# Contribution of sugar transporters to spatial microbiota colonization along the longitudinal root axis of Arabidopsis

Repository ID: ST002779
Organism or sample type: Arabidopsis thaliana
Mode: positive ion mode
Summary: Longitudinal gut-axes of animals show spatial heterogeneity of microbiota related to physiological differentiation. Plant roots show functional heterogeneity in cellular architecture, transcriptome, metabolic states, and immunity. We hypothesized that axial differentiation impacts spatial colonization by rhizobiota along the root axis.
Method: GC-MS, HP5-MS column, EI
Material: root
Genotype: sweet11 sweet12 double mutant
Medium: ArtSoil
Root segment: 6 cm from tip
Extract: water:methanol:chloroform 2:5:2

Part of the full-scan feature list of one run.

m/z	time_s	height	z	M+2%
272.1	814	9.5e3	-	-
258.1	814	8.6e3	-	-
231.1	814	8.4e3	-	-
172.0	814	7.9e3	-	-
84.0	814	7.4e3	-	-
144.0	814	6.2e3	-	-
174.0	814	4.6e3	-	-
118.0	814	4.2e3	-	-
85.0	814	4.0e3	-	-
183.0	814	3.9e3	-	-
98.0	814	3.8e3	-	-
70.0	814	3.6e3	-	-
167.0	814	3.5e3	-	-
200.0	814	3.3e3	-	-
141.0	814	3.2e3	-	-
275.1	814	3.0e3	-	-
90.0	814	2.7e3	-	-
160.0	814	2.6e3	-	-
329.1	814	2.5e3	-	-
162.1	814	2.1e3	-	-
212.0	814	2.1e3	-	-
113.0	814	8.2e3	-	-
221.1	814	6.9e3	-	-
291.1	814	6.8e3	-	-
135.0	814	3.9e3	-	-
119.0	814	3.8e3	-	-
346.1	814	2.5e3	-	-
239.0	814	2.2e3	-	-
105.0	814	5.4e3	-	-
91.0	814	3.8e3	-	-
99.0	814	3.5e3	-	-
185.0	814	2.4e3	-	-
319.1	814	4.0e3	-	-
89.0	814	3.3e3	-	-
175.0	814	2.8e3	-	-
345.1	814	5.7e3	-	-
318.1	814	4.2e3	-	-
163.1	814	4.1e3	-	-
215.1	814	3.6e3	-	-
255.0	814	3.1e3	-	-
